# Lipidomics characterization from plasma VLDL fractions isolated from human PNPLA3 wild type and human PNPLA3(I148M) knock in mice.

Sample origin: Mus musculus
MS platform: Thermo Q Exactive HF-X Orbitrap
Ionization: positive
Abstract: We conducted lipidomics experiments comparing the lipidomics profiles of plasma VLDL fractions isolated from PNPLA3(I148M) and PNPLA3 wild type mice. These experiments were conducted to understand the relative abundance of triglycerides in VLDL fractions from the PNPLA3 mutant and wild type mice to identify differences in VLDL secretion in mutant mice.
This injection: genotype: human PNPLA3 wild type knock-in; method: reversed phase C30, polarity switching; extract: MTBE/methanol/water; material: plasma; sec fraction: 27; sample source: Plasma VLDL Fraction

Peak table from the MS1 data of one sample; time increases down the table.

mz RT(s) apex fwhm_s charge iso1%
329.157 67 2.1e5 12 - -
287.146 67 2.0e5 13 - -
271.115 67 1.8e5 9 - -
258.170 67 1.7e5 11 - -
285.131 68 4.9e5 13 - -
283.152 68 2.2e5 13 - -
268.227 68 1.8e5 10 - -
222.147 68 1.7e5 12 - -
266.173 68 3.3e5 10 - -
210.170 68 2.7e5 13 - -
251.125 68 2.5e5 13 - -
263.125 68 1.8e5 13 - -
331.209 69 3.2e5 9 - -
265.141 69 3.0e5 11 - -
329.193 69 2.9e5 12 - -
325.162 69 2.4e5 13 - -
287.183 69 2.3e5 10 - -
243.157 69 2.1e5 16 - -
260.201 69 2.1e5 13 - -
307.152 69 2.1e5 11 - -
323.146 69 1.8e5 14 - -
301.162 69 1.7e5 12 - -
252.181 70 7.0e5 11 - -
315.178 70 5.6e5 11 - -
293.196 70 3.8e5 10 - -
309.167 70 3.7e5 11 - -
269.136 70 3.5e5 12 - -
259.094 70 2.8e5 17 - -
313.162 70 2.2e5 12 - -
240.181 70 2.2e5 19 - -
309.227 70 2.1e5 12 - -
251.186 71 9.8e5 11 1 14
235.154 71 7.4e5 10 - -
244.191 71 7.2e5 11 1 15
365.192 71 4.2e5 10 - -
216.196 71 3.8e5 10 - -
281.174 71 3.5e5 11 - -
254.136 71 3.5e5 11 - -
267.157 71 3.5e5 12 - -
269.173 71 2.5e5 15 - -
225.149 71 2.4e5 11 - -
264.181 71 2.4e5 9 - -
236.163 71 2.3e5 11 - -
309.131 71 2.2e5 10 - -
302.196 71 2.1e5 13 - -
318.191 71 2.1e5 10 - -
232.154 71 2.1e5 12 - -
293.172 71 2.0e5 11 - -
340.137 71 2.0e5 9 - -
280.212 71 1.9e5 14 - -
227.164 71 1.9e5 10 - -
336.202 71 1.7e5 10 - -
321.166 71 1.7e5 11 - -
280.176 71 1.7e5 13 - -
239.128 72 6.6e5 11 - -
315.084 72 4.1e5 9 - -
310.222 72 3.9e5 10 - -
203.092 72 3.9e5 10 - -
230.175 72 3.5e5 12 - -
252.217 72 2.5e5 9 - -
228.139 72 2.5e5 10 - -
285.167 72 2.4e5 15 - -
257.172 72 2.2e5 14 - -
247.154 72 2.1e5 10 - -
286.238 72 1.8e5 11 - -
297.167 72 1.8e5 14 - -
327.178 72 1.7e5 15 - -
214.180 73 3.8e5 10 - -
288.196 73 2.7e5 8 - -
251.164 73 2.3e5 13 - -
279.157 73 2.2e5 16 - -
256.154 73 2.0e5 13 - -
306.290 73 1.8e5 12 - -
250.178 74 7.1e5 12 - -
278.154 74 2.7e5 9 - -
223.169 74 1.7e5 10 - -
279.093 75 5.3e5 10 1 27
304.175 75 1.8e5 11 - -
207.170 76 1.0e6 14 - -
357.956 77 1.7e5 10 - -
310.235 77 1.7e5 13 - -
312.180 78 2.1e5 11 - -
340.211 78 1.9e5 12 - -
257.154 78 1.8e5 12 - -
292.190 78 1.7e5 12 - -
393.286 79 5.7e5 10 1 20
230.190 79 5.0e5 7 1 19
277.143 79 4.8e5 12 1 15
376.259 79 3.8e5 9 1 25
295.153 79 3.4e5 20 1 21
343.209 79 2.0e5 13 - -
436.317 79 1.8e5 10 - -
338.254 80 3.2e5 12 - -
277.201 80 1.9e5 11 - -
294.228 81 4.0e5 11 - -
310.164 81 2.2e5 11 - -
299.183 82 1.0e6 11 1 15
208.040 82 3.6e5 330 - -
249.206 83 4.5e5 7 1 15
225.196 83 4.1e5 8 1 14
271.188 83 3.0e5 8 - -
266.233 83 2.3e5 6 - -
315.122 84 1.1e6 11 1 18
415.211 84 2.3e5 14 1 33
236.144 84 1.9e5 5 - -
403.186 84 1.9e5 8 - -
353.079 85 2.3e5 10 - -
260.201 87 1.7e5 6 - -
288.290 88 7.8e5 13 1 17
272.258 88 7.5e5 10 1 18
313.321 88 3.0e5 10 1 18
263.201 88 2.1e5 11 - -
298.238 88 1.9e5 10 - -
250.159 91 1.0e6 6 1 22
243.084 91 2.1e5 8 - -
209.190 95 1.9e5 9 - -
230.248 95 4.4e5 49 1 17
271.169 95 3.9e5 10 1 24
304.300 95 2.0e5 13 - -
403.389 96 8.2e5 8 1 24
274.216 96 2.4e5 7 - -
258.222 97 4.8e5 6 1 19
289.237 97 3.2e5 8 - -
358.980 97 2.0e5 9 - -
340.139 98 1.8e5 11 - -
329.208 99 2.1e5 10 - -
289.216 99 1.9e5 17 - -
257.099 100 1.9e5 10 - -
287.201 101 1.9e5 12 1 23
307.227 101 1.9e5 12 - -
429.405 103 7.0e5 12 1 28
388.212 106 9.2e5 10 1 25
381.110 106 3.2e5 10 1 26
431.218 107 4.2e5 10 1 27
417.405 109 1.7e5 10 1 25
232.112 111 7.9e5 8 1 22
291.232 112 1.0e6 11 1 23
354.300 112 2.3e5 11 - -
331.225 112 2.1e5 12 - -
309.242 112 4.4e5 11 - -
326.269 112 4.3e5 11 1 23
273.221 112 2.1e5 11 - -
313.143 112 2.0e5 10 - -
455.421 115 6.6e5 11 1 28
542.325 116 2.8e5 12 - -
378.321 117 4.7e5 10 1 20
316.321 117 2.1e5 22 - -
399.251 118 3.9e5 10 1 30
302.305 118 2.4e5 110 - -
338.232 120 1.8e5 9 - -
324.217 120 9.1e5 11 1 23
342.168 120 8.7e5 9 - -
209.081 120 6.1e5 9 - -
518.325 120 5.8e5 12 1 28
265.143 120 5.0e5 9 - -
317.115 120 4.0e5 8 1 21
579.293 120 3.0e5 8 1 32
205.086 121 5.9e5 9 1 14
475.447 121 3.4e5 11 1 32
620.437 121 2.6e5 12 1 34
367.222 121 2.3e5 10 1 32
576.411 123 3.5e5 12 1 37
532.385 125 4.1e5 10 1 32
468.309 126 4.6e5 10 1 25
273.185 126 2.3e5 12 - -
488.359 127 4.2e5 11 1 38
444.332 128 3.6e5 11 1 27
400.306 128 3.2e5 10 1 24
258.279 129 2.1e5 17 - -
356.279 129 1.7e5 11 - -
440.358 130 1.7e5 11 - -
501.463 133 3.2e5 13 1 32
332.331 133 2.7e5 13 1 23
577.385 133 1.7e5 18 1 30
302.248 134 2.7e5 9 1 28
269.209 136 4.1e5 10 - -
596.335 137 4.9e5 10 - -
590.322 137 2.2e5 11 - -
247.227 137 2.0e5 10 - -
343.368 137 1.8e5 9 - -
264.253 137 1.7e5 9 - -
425.215 138 5.5e5 11 1 25
325.358 138 2.2e5 12 1 33
403.233 139 5.7e5 11 1 20
424.343 141 4.5e5 10 1 26
702.501 142 2.3e5 14 1 39
387.394 143 9.5e5 10 1 30
658.474 143 3.0e5 13 1 33
614.448 144 3.8e5 11 1 39
572.335 145 6.6e5 11 1 33
554.288 145 4.7e5 10 1 34
566.322 145 4.1e5 12 1 29
369.384 145 1.7e5 15 - -
570.422 147 3.7e5 12 1 38
329.211 147 2.6e5 10 1 25
526.397 148 3.1e5 13 1 28
542.322 149 8.9e5 12 1 29
215.220 150 1.7e5 45 - -
445.437 151 3.2e5 11 1 31
548.335 152 1.9e5 10 - -
